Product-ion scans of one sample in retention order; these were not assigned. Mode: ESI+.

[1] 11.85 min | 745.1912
# m/z | Int.
380.2495 | 7
389.2528 | 7
409.2717 | 9
438.2883 | 11
438.7943 | 5
447.2933 | 8
467.3111 | 10
496.3338 | 9
496.8361 | 6
505.3376 | 7
554.3732 | 7
563.3782 | 6
679.4654 | 6
725.5011 | 80
725.8335 | 92
726.1683 | 51
726.5030 | 24
726.8375 | 10
737.5049 | 6
741.5132 | 15
741.8474 | 6
745.1815 | 100

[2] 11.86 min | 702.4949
# m/z | Int.
115.0797 | 40
117.0959 | 63
133.0894 | 49
175.1369 | 56
226.9553 | 100
438.2915 | 56
439.2852 | 45
467.3110 | 59
504.3345 | 35
505.3291 | 38
512.3362 | 36
519.3326 | 39
525.3495 | 38
555.3870 | 34
621.4103 | 36
671.4446 | 34
698.9573 | 53
699.4669 | 43
699.7139 | 34
699.9599 | 53
700.2233 | 53
700.4709 | 57

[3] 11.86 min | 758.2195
# m/z | Int.
117.0957 | 74
157.1262 | 43
175.1380 | 50
402.2608 | 47
409.2718 | 43
431.2833 | 63
438.2904 | 61
447.2981 | 59
460.3044 | 52
467.3117 | 44
491.3215 | 52
518.3476 | 41
547.3678 | 48
679.4672 | 44
737.5021 | 48
740.1794 | 62
740.5161 | 67
754.7724 | 44
754.8449 | 49
755.1874 | 100
755.5231 | 65
756.4975 | 45

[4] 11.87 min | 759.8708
# m/z | Int.
117.0955 | 75
175.1372 | 53
373.2421 | 54
389.2524 | 52
431.2830 | 51
433.2761 | 58
438.2902 | 63
447.2961 | 62
460.3036 | 62
467.3091 | 64
489.3237 | 65
496.3330 | 55
505.3346 | 49
518.3422 | 49
525.3538 | 44
547.3663 | 50
621.4208 | 60
679.4568 | 46
737.5037 | 79
740.1796 | 90
740.5099 | 100
740.8458 | 69

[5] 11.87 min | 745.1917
# m/z | Int.
380.2492 | 6
389.2524 | 5
409.2672 | 5
438.2902 | 9
447.2932 | 7
467.3098 | 9
467.8137 | 6
496.3348 | 6
505.3354 | 6
525.3506 | 6
554.3727 | 5
563.3771 | 5
621.4206 | 5
679.4588 | 6
725.5015 | 54
725.8357 | 56
726.1686 | 42
726.5040 | 20
726.8338 | 6
737.5026 | 8
741.5148 | 9
745.1813 | 100

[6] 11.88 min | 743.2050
# m/z | Int.
117.0956 | 7
389.2519 | 6
409.2670 | 6
438.2899 | 8
447.2942 | 8
467.3140 | 10
496.3319 | 7
505.3319 | 7
525.3524 | 8
563.3777 | 7
621.4177 | 6
679.4604 | 7
725.4998 | 37
725.8347 | 31
726.1688 | 17
737.5072 | 8
740.0047 | 6
740.1755 | 81
740.5109 | 100
740.8455 | 82
741.1797 | 35
741.5135 | 13

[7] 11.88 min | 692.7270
# m/z | Int.
99.0866 | 6
117.0970 | 8
175.1364 | 6
226.9547 | 7
410.2566 | 5
417.2684 | 5
438.2928 | 7
446.2911 | 6
461.2914 | 5
490.3146 | 7
496.3341 | 8
504.3256 | 5
505.3297 | 5
526.3491 | 6
533.3491 | 5
548.3533 | 5
555.3662 | 5
678.4565 | 5
689.2111 | 7
689.4538 | 12
689.7147 | 6
692.7170 | 100

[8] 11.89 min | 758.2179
# m/z | Int.
117.0960 | 100
175.1381 | 71
186.1275 | 52
402.2604 | 55
431.2796 | 76
433.2794 | 54
438.2920 | 82
447.2929 | 70
460.3062 | 69
467.3125 | 72
489.3230 | 72
496.3306 | 62
505.3391 | 48
518.3469 | 71
547.3715 | 49
621.4205 | 63
665.4429 | 52
679.4668 | 51
723.4871 | 65
737.5034 | 63
740.8458 | 49
755.1846 | 67

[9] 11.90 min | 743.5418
# m/z | Int.
380.2473 | 9
409.2667 | 9
438.2940 | 15
447.2948 | 13
467.3120 | 13
467.8127 | 8
496.3335 | 9
505.3365 | 10
525.3558 | 15
621.4219 | 10
679.4614 | 10
725.5015 | 55
725.8337 | 47
726.1671 | 26
726.5042 | 9
737.5030 | 12
740.1759 | 60
740.2505 | 8
740.5103 | 100
740.8439 | 56
741.1789 | 34
741.5149 | 14

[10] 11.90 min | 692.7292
# m/z | Int.
99.0865 | 67
115.0811 | 52
117.0963 | 75
133.0896 | 63
157.1266 | 60
226.9564 | 58
388.2464 | 55
417.2670 | 56
438.2939 | 100
453.2974 | 50
468.3037 | 91
475.3099 | 68
497.3223 | 61
525.3498 | 55
540.3596 | 61
562.3769 | 56
569.3798 | 60
584.8887 | 63
621.4150 | 62
670.4559 | 49
689.4579 | 74
689.7140 | 64

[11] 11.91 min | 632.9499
# m/z | Int.
158.9695 | 57
226.9552 | 100
351.2304 | 21
371.2382 | 20
373.2336 | 26
389.2530 | 25
409.2785 | 28
431.2855 | 20
432.2770 | 19
433.2696 | 19
438.2873 | 26
438.7962 | 21
467.3038 | 34
489.8268 | 20
490.3107 | 18
496.3329 | 33
525.3524 | 40
526.3571 | 25
548.3600 | 23
584.4102 | 21
630.4276 | 33
631.4077 | 63

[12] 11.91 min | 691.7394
# m/z | Int.
99.0863 | 49
117.0965 | 81
175.1384 | 69
226.9560 | 56
388.2461 | 65
409.2657 | 57
446.2955 | 49
467.3088 | 55
468.3022 | 54
475.3100 | 57
482.3113 | 45
496.8348 | 52
505.3263 | 54
511.3341 | 56
547.3680 | 49
554.3754 | 51
555.3666 | 46
584.3842 | 46
688.9593 | 65
689.2081 | 100
689.4532 | 85
689.7155 | 61

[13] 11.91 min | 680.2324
# m/z | Int.
89.0655 | 19
117.0961 | 21
388.2419 | 24
409.2682 | 20
438.2886 | 19
439.2886 | 30
447.2921 | 20
475.3188 | 22
497.3264 | 22
505.3302 | 22
519.3366 | 22
525.3524 | 23
533.3501 | 26
548.3607 | 20
570.3789 | 20
584.3878 | 23
659.7029 | 22
677.4135 | 85
677.9489 | 64
678.1986 | 100
678.4451 | 91
678.7090 | 43

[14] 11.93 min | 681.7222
# m/z | Int.
99.0865 | 58
117.0955 | 64
133.0916 | 67
409.2713 | 53
417.2672 | 59
439.2785 | 40
447.2889 | 52
468.3016 | 47
475.3132 | 87
504.3358 | 66
526.3472 | 51
533.3498 | 55
562.3734 | 50
569.8813 | 42
570.3774 | 41
583.3963 | 49
613.4076 | 46
678.2109 | 98
678.4519 | 100
678.7023 | 60
678.9530 | 62
679.4630 | 72

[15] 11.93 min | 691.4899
# m/z | Int.
117.0960 | 85
157.1263 | 52
175.1364 | 60
226.9548 | 71
313.1999 | 42
417.2658 | 62
424.2725 | 43
438.2937 | 53
467.3099 | 94
483.3060 | 48
496.3326 | 67
519.3466 | 48
525.3500 | 58
549.3490 | 43
583.3977 | 47
591.3934 | 49
621.4114 | 49
670.9520 | 100
671.2045 | 46
671.4468 | 47
689.2061 | 56
689.4431 | 76

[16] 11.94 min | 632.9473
# m/z | Int.
90.9815 | 28
158.9662 | 43
226.9541 | 100
389.2478 | 28
409.2740 | 41
432.2770 | 27
438.2870 | 49
439.2893 | 43
461.3033 | 43
467.3110 | 28
467.8143 | 35
490.3200 | 26
496.3323 | 67
511.3455 | 27
518.3439 | 42
525.3510 | 34
526.3409 | 40
548.3610 | 33
554.3670 | 27
563.3719 | 33
621.4210 | 31
631.4033 | 61

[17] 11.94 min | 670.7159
# m/z | Int.
87.0503 | 17
99.0858 | 13
117.0971 | 16
157.1241 | 13
186.1268 | 13
226.9545 | 12
347.2059 | 15
403.2560 | 13
417.2625 | 21
460.3031 | 13
467.3065 | 12
468.3109 | 14
475.3072 | 24
482.3153 | 13
525.3540 | 17
655.9451 | 16
656.1827 | 19
656.4467 | 28
667.1954 | 72
667.4479 | 100
667.7018 | 57
667.9508 | 25

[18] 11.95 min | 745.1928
# m/z | Int.
117.0959 | 53
380.2486 | 51
389.2532 | 50
409.2696 | 70
438.2913 | 64
438.7927 | 35
447.2952 | 65
467.3107 | 87
467.8137 | 38
496.3317 | 69
496.8336 | 36
505.3372 | 53
525.3527 | 63
525.8539 | 37
554.3727 | 47
563.3771 | 44
621.4209 | 46
679.4611 | 57
725.4982 | 84
725.8354 | 100
726.1679 | 61
737.5041 | 58

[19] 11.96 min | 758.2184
# m/z | Int.
115.0802 | 62
117.0955 | 84
175.1366 | 76
402.2635 | 64
409.2696 | 90
431.2823 | 67
433.2786 | 76
438.2910 | 100
447.2948 | 67
460.3063 | 73
460.8060 | 64
467.3115 | 78
489.3225 | 62
496.3354 | 92
505.3379 | 68
518.3452 | 73
518.8467 | 69
525.3514 | 74
621.4216 | 77
679.4609 | 91
723.4907 | 76
737.5029 | 94

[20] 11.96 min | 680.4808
# m/z | Int.
117.0959 | 26
226.9531 | 30
233.1778 | 24
367.2178 | 25
410.2629 | 24
417.2646 | 24
424.7778 | 26
446.2912 | 30
447.2900 | 33
475.3040 | 26
482.3167 | 28
482.8199 | 24
497.3225 | 36
504.3303 | 27
555.3616 | 26
591.3885 | 28
598.4078 | 28
677.4119 | 100
677.9556 | 55
678.2097 | 38
678.4172 | 61
678.4500 | 63

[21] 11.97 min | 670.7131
# m/z | Int.
99.0867 | 22
117.0964 | 31
175.1354 | 31
388.2456 | 26
405.2484 | 24
424.2734 | 24
438.2927 | 38
439.2910 | 27
446.2906 | 26
475.3051 | 30
482.3149 | 25
504.3206 | 22
533.3487 | 22
620.4208 | 23
621.4189 | 23
627.4185 | 23
637.4133 | 22
656.4547 | 23
667.2025 | 100
667.4471 | 85
667.7064 | 57
667.9539 | 23

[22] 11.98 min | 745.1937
# m/z | Int.
117.0961 | 53
175.1368 | 46
380.2503 | 52
389.2530 | 56
409.2700 | 92
438.2906 | 100
438.7918 | 46
447.2949 | 76
467.3122 | 79
467.8146 | 43
496.3318 | 77
496.8327 | 52
505.3372 | 66
525.3532 | 64
525.8567 | 47
554.3727 | 53
563.3781 | 52
621.4208 | 55
679.4600 | 73
725.4992 | 56
725.8329 | 56
737.4995 | 72

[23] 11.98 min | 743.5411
# m/z | Int.
117.0955 | 56
175.1381 | 42
380.2494 | 62
389.2531 | 59
409.2710 | 84
438.2907 | 93
438.7925 | 47
447.2950 | 78
467.3112 | 100
496.3320 | 71
496.8358 | 43
505.3384 | 69
525.3549 | 65
554.3743 | 49
563.3788 | 59
621.4205 | 70
679.4608 | 77
725.5010 | 59
725.8339 | 42
737.5037 | 69
740.5043 | 82
740.8469 | 40

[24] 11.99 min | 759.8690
# m/z | Int.
117.0957 | 4
175.1370 | 3
402.2635 | 3
409.2704 | 4
431.2844 | 5
431.7831 | 3
433.2810 | 3
438.2936 | 4
447.2963 | 4
460.3019 | 5
467.3132 | 5
489.3227 | 4
489.8290 | 3
496.3339 | 4
518.3470 | 4
518.8427 | 3
547.3688 | 3
665.4456 | 3
679.4621 | 3
723.4854 | 4
737.5035 | 3
759.8580 | 100

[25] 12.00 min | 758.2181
# m/z | Int.
117.0958 | 100
175.1374 | 65
402.2651 | 62
409.2705 | 76
431.2826 | 70
433.2771 | 57
438.2904 | 69
447.2957 | 72
460.3025 | 76
467.3128 | 73
489.3259 | 72
491.3232 | 51
496.3305 | 65
505.3365 | 59
518.3445 | 50
554.3759 | 46
607.4042 | 47
621.4199 | 49
665.4500 | 48
679.4601 | 63
723.4897 | 65
737.5064 | 61

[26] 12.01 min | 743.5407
# m/z | Int.
117.0960 | 59
175.1371 | 39
380.2491 | 46
389.2521 | 54
409.2698 | 86
438.2902 | 94
438.7913 | 44
447.2962 | 76
467.3107 | 100
467.8122 | 39
496.3311 | 74
505.3340 | 56
525.3527 | 58
525.8535 | 36
554.3732 | 50
563.3770 | 59
583.3961 | 45
621.4194 | 74
679.4629 | 72
737.5021 | 73
740.2450 | 41
740.5051 | 59

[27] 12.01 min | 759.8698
# m/z | Int.
117.0954 | 63
175.1373 | 55
402.2614 | 61
409.2687 | 67
431.2817 | 97
433.2788 | 56
438.2898 | 100
447.2935 | 53
460.3028 | 95
467.3104 | 76
467.8144 | 60
489.3259 | 89
496.3338 | 70
518.3451 | 61
525.3536 | 52
547.3672 | 70
563.3765 | 51
621.4204 | 51
665.4424 | 54
679.4597 | 50
723.4850 | 58
737.5034 | 62

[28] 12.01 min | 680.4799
# m/z | Int.
117.0956 | 65
157.1260 | 29
216.9292 | 31
377.2201 | 32
410.2604 | 31
432.2744 | 30
446.2921 | 34
447.3006 | 37
468.3021 | 34
475.3044 | 33
496.8382 | 29
497.3265 | 33
504.3321 | 46
525.3531 | 39
540.3650 | 32
547.3708 | 30
554.3685 | 29
555.3602 | 30
583.3956 | 41
659.9465 | 42
677.4105 | 100
678.4476 | 53

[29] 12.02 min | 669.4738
# m/z | Int.
117.0957 | 46
157.1266 | 31
175.1348 | 29
226.9559 | 100
388.2434 | 44
402.2521 | 29
417.2642 | 36
438.2892 | 34
446.2874 | 41
453.2950 | 31
467.3117 | 28
482.3195 | 33
490.3195 | 29
496.3245 | 29
497.3200 | 32
525.8569 | 38
540.3591 | 32
554.3794 | 30
584.3907 | 28
666.9474 | 56
667.2003 | 69
667.4507 | 96

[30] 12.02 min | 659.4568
# m/z | Int.
117.0958 | 4
133.0916 | 4
409.2695 | 6
424.2715 | 6
439.2825 | 4
447.2972 | 4
482.3195 | 5
496.8339 | 4
511.3428 | 5
533.8548 | 4
540.3634 | 4
555.3610 | 4
627.4175 | 5
644.9342 | 4
645.1797 | 5
655.9380 | 15
656.1940 | 25
656.4421 | 30
656.6957 | 16
656.9376 | 6
657.1925 | 4
659.4479 | 100

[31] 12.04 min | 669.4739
# m/z | Int.
117.0958 | 83
157.1268 | 41
158.9684 | 50
226.9551 | 100
381.2359 | 37
410.2635 | 38
424.2759 | 46
431.2812 | 41
432.2709 | 48
438.2861 | 38
446.2838 | 39
453.2947 | 49
467.3108 | 45
475.3088 | 38
511.3423 | 44
562.3735 | 50
591.3860 | 48
598.4011 | 42
621.4055 | 40
651.4209 | 37
666.9523 | 54
667.4456 | 90

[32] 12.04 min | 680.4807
# m/z | Int.
117.0965 | 69
133.0911 | 37
175.1363 | 39
389.2488 | 44
395.2552 | 37
417.2679 | 55
419.2603 | 35
433.2743 | 37
438.2934 | 41
445.2845 | 34
447.2852 | 39
467.3188 | 36
482.3171 | 44
511.3349 | 37
518.3431 | 37
526.3514 | 37
554.3738 | 45
659.9483 | 54
667.4393 | 38
677.4136 | 100
678.2105 | 34
678.4186 | 57

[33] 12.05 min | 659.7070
# m/z | Int.
117.0967 | 43
175.1389 | 28
216.9256 | 27
409.2689 | 27
419.2629 | 27
424.2717 | 28
438.2932 | 34
453.3006 | 40
467.3054 | 33
482.3203 | 32
496.3282 | 46
504.3301 | 31
511.3459 | 30
540.3610 | 29
554.3696 | 35
569.3771 | 32
598.4072 | 36
645.4362 | 38
656.1942 | 100
656.4448 | 85
656.6956 | 63
656.9512 | 33

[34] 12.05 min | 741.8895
# m/z | Int.
117.0963 | 37
175.1370 | 46
380.2483 | 56
389.2540 | 51
409.2704 | 75
438.2898 | 100
438.7921 | 37
447.2942 | 69
467.3109 | 96
467.8126 | 46
496.3317 | 86
496.8349 | 50
505.3357 | 60
525.3528 | 61
525.8547 | 39
554.3743 | 58
563.3775 | 55
583.3955 | 38
621.4188 | 58
679.4619 | 64
737.5037 | 74
740.2422 | 38

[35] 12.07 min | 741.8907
# m/z | Int.
117.0963 | 45
313.2016 | 33
380.2494 | 65
389.2544 | 60
409.2691 | 78
438.2912 | 94
438.7930 | 43
447.2950 | 72
467.3115 | 100
467.8129 | 54
496.3329 | 80
496.8348 | 50
505.3369 | 65
525.3532 | 78
525.8569 | 36
554.3744 | 58
563.3787 | 59
583.3948 | 49
621.4197 | 58
679.4612 | 57
737.5042 | 72
738.5047 | 39

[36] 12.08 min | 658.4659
# m/z | Int.
117.0949 | 38
216.9281 | 33
226.9561 | 29
425.2694 | 32
431.2849 | 31
453.2987 | 31
467.3108 | 35
475.3065 | 35
482.3205 | 38
496.3315 | 42
496.8381 | 31
497.3242 | 29
511.3351 | 34
511.8373 | 29
512.3275 | 29
525.3511 | 35
554.3699 | 32
599.3986 | 33
655.9385 | 48
656.1906 | 80
656.4423 | 100
656.6912 | 54

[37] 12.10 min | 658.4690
# m/z | Int.
117.0954 | 38
409.2733 | 32
417.2651 | 30
438.2892 | 31
439.2819 | 39
446.2900 | 34
447.2928 | 41
467.3137 | 30
468.3028 | 33
475.3037 | 39
496.3259 | 34
504.3380 | 36
512.3383 | 30
525.3525 | 33
554.3724 | 37
562.8715 | 33
627.4255 | 30
655.9413 | 34
656.1895 | 58
656.4406 | 100
656.6869 | 42
656.9496 | 33

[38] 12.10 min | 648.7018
# m/z | Int.
117.0921 | 14
175.1363 | 14
216.9281 | 17
380.2446 | 15
389.2503 | 13
409.2756 | 14
453.2956 | 14
460.2969 | 13
467.3065 | 15
468.3136 | 13
518.3444 | 14
518.8444 | 14
525.3542 | 20
533.3541 | 14
547.3640 | 15
576.3892 | 13
645.1863 | 100
645.4376 | 68
645.6879 | 54
645.9317 | 23
646.4319 | 20
646.9347 | 22

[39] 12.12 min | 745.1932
# m/z | Int.
117.0960 | 48
175.1367 | 40
380.2482 | 59
389.2523 | 62
409.2696 | 85
438.2908 | 98
438.7924 | 44
447.2941 | 76
467.3116 | 100
467.8121 | 54
496.3320 | 96
496.8342 | 48
505.3357 | 63
525.3519 | 69
525.8546 | 46
554.3730 | 55
554.8755 | 37
563.3781 | 52
583.3953 | 35
621.4199 | 63
679.4608 | 68
737.5038 | 77

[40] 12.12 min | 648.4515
# m/z | Int.
216.9285 | 21
226.9537 | 21
402.2597 | 21
409.2676 | 22
417.2596 | 21
424.2789 | 20
431.2806 | 26
438.2895 | 24
467.3070 | 24
482.3152 | 29
489.3199 | 23
496.3291 | 29
525.3547 | 30
554.3724 | 22
555.3660 | 21
634.1763 | 20
644.9384 | 46
645.1841 | 89
645.4362 | 100
645.6851 | 37
645.9445 | 25
646.4301 | 28

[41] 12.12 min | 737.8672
# m/z | Int.
87.0494 | 32
99.0858 | 33
115.0805 | 36
117.0954 | 77
175.1366 | 82
186.1285 | 40
233.1780 | 48
380.2474 | 43
389.2525 | 75
409.2703 | 67
409.7710 | 32
438.2912 | 91
438.7928 | 30
447.2945 | 100
467.3114 | 84
496.3340 | 72
505.3370 | 95
525.3525 | 61
554.3726 | 48
563.3777 | 79
621.4202 | 71
679.4612 | 71

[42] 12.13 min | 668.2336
# m/z | Int.
117.0955 | 60
133.0902 | 41
158.9698 | 41
226.9555 | 100
389.2506 | 49
395.2536 | 42
409.2651 | 45
432.2745 | 48
438.2911 | 50
447.2916 | 41
467.3117 | 55
475.3039 | 49
496.3336 | 52
505.3339 | 47
511.3359 | 44
519.3343 | 48
554.3718 | 46
563.3694 | 49
583.3979 | 43
648.4415 | 49
648.6855 | 41
648.9390 | 41

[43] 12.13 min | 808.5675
# m/z | Int.
117.0957 | 3
157.1251 | 3
175.1369 | 4
388.2471 | 3
438.2918 | 3
446.2880 | 6
447.2957 | 3
467.3098 | 4
475.3058 | 5
496.3270 | 3
525.3502 | 4
533.3505 | 6
562.3726 | 3
563.3776 | 4
591.3922 | 4
621.4182 | 3
679.4588 | 4
737.5062 | 4
759.5233 | 4
759.8568 | 4
795.5417 | 4
808.5565 | 100

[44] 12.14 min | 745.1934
# m/z | Int.
117.0959 | 46
175.1367 | 39
380.2487 | 64
389.2542 | 59
409.2701 | 78
438.2899 | 100
438.7915 | 47
447.2946 | 72
467.3110 | 92
467.8136 | 53
496.3322 | 95
496.8348 | 52
505.3359 | 64
525.3532 | 76
525.8554 | 41
554.3732 | 51
563.3780 | 55
583.3947 | 40
621.4193 | 62
679.4626 | 70
737.5035 | 76
738.5041 | 38

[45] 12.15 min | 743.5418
# m/z | Int.
117.0954 | 64
175.1378 | 48
186.1277 | 39
380.2494 | 57
389.2529 | 67
409.2703 | 78
409.7720 | 39
438.2903 | 99
438.7930 | 45
447.2955 | 84
467.3120 | 100
467.8131 | 51
496.3318 | 96
496.8342 | 47
505.3343 | 71
525.3536 | 70
525.8551 | 42
554.3740 | 54
563.3783 | 69
621.4203 | 69
679.4608 | 85
737.5034 | 89

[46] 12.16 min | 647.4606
# m/z | Int.
175.1408 | 29
389.2532 | 33
409.2713 | 31
417.2635 | 29
431.2789 | 28
438.2870 | 40
447.2977 | 39
460.3011 | 37
467.3107 | 34
489.3264 | 28
518.3504 | 28
519.3338 | 28
525.3491 | 39
547.3644 | 30
554.3709 | 38
563.3820 | 28
583.3857 | 29
644.9338 | 68
645.1856 | 100
645.4304 | 73
645.6876 | 69
645.9409 | 28

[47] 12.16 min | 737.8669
# m/z | Int.
99.0853 | 43
117.0958 | 100
157.1265 | 40
175.1369 | 83
186.1275 | 40
233.1781 | 47
351.2305 | 33
371.2441 | 35
380.2495 | 45
389.2552 | 73
409.2702 | 69
438.2908 | 88
447.2941 | 95
467.3126 | 79
496.3311 | 62
505.3358 | 83
525.3526 | 67
554.3737 | 47
563.3788 | 62
583.3953 | 34
621.4203 | 60
679.4621 | 72

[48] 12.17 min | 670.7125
# m/z | Int.
87.0493 | 4
117.0958 | 6
175.1367 | 4
395.2619 | 4
409.7692 | 4
438.2911 | 6
447.2882 | 5
460.3038 | 4
467.3108 | 5
483.3138 | 4
489.3260 | 4
496.3325 | 5
505.3267 | 5
518.3477 | 4
525.3547 | 4
525.8517 | 4
547.3632 | 4
563.3712 | 4
583.3918 | 4
612.4195 | 4
621.4125 | 4
670.7029 | 100

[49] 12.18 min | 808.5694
# m/z | Int.
99.0857 | 65
115.0813 | 54
117.0959 | 73
175.1382 | 70
409.2722 | 70
417.2677 | 73
438.2899 | 68
446.2885 | 69
467.3083 | 78
475.3112 | 100
475.8128 | 51
496.3320 | 52
496.8339 | 52
504.3303 | 68
505.3351 | 51
525.3550 | 79
533.3552 | 96
554.3759 | 58
563.3776 | 69
679.4630 | 63
737.5030 | 63
795.5448 | 63

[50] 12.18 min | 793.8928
# m/z | Int.
117.0965 | 33
157.1262 | 33
175.1369 | 31
380.2500 | 32
424.2762 | 45
438.2936 | 30
447.2959 | 37
453.2961 | 50
467.3128 | 36
482.3199 | 39
496.3352 | 33
505.3345 | 36
511.3369 | 45
511.8412 | 35
525.3531 | 31
540.3585 | 30
569.3807 | 32
621.4198 | 30
744.8488 | 69
745.1827 | 100
745.5193 | 45
745.8510 | 34

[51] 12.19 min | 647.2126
# m/z | Int.
117.0969 | 47
175.1407 | 49
186.1274 | 43
226.9520 | 41
388.2445 | 40
402.2635 | 41
438.2944 | 45
447.2968 | 62
460.3026 | 45
467.3112 | 51
496.3359 | 43
511.3355 | 47
525.3548 | 66
547.3618 | 37
554.8703 | 45
583.8991 | 51
606.4062 | 60
621.4144 | 38
644.9376 | 48
645.1877 | 93
645.4387 | 100
645.6887 | 61

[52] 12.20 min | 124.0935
# m/z | Int.
83.0665 | 36
105.0498 | 4
106.0697 | 5
107.0695 | 9
108.0779 | 4
120.0858 | 3
121.0933 | 5
122.1009 | 15
124.0911 | 100

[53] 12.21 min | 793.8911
# m/z | Int.
117.0956 | 5
157.1264 | 4
175.1357 | 5
395.2536 | 4
424.2764 | 4
438.2893 | 4
438.7917 | 3
453.2958 | 5
467.3151 | 4
482.3160 | 4
496.3322 | 5
511.3377 | 5
540.3538 | 3
554.3746 | 3
679.4636 | 5
737.5016 | 3
744.8450 | 9
745.1793 | 12
745.5162 | 5
745.8518 | 4
767.5081 | 4
793.8794 | 100

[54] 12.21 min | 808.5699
# m/z | Int.
99.0857 | 57
117.0957 | 84
175.1377 | 89
186.1299 | 51
417.2685 | 68
438.2911 | 66
446.2870 | 66
446.7890 | 49
447.2932 | 65
475.3102 | 88
496.3289 | 60
504.3310 | 76
505.3334 | 64
533.3495 | 100
562.3698 | 59
563.3823 | 54
583.3928 | 48
621.4189 | 64
649.4346 | 48
679.4604 | 66
737.5067 | 52
795.5427 | 75

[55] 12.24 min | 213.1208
# m/z | Int.
119.0637 | 3
131.0652 | 3
173.0975 | 16
198.0978 | 3
213.1168 | 100

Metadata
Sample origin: Mus musculus
MS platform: impact
Latitude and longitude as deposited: 32.84 N, 117.26 W
Infection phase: post
Material: feces
Health: Chagas disease (infected)
Method: LC-MS C18 positive ESI, maXis Impact
Treatment: Trypanosoma cruzi infection (CL+Luc)
Time: day 14 post-infection
Extract: 50% methanol
Accession: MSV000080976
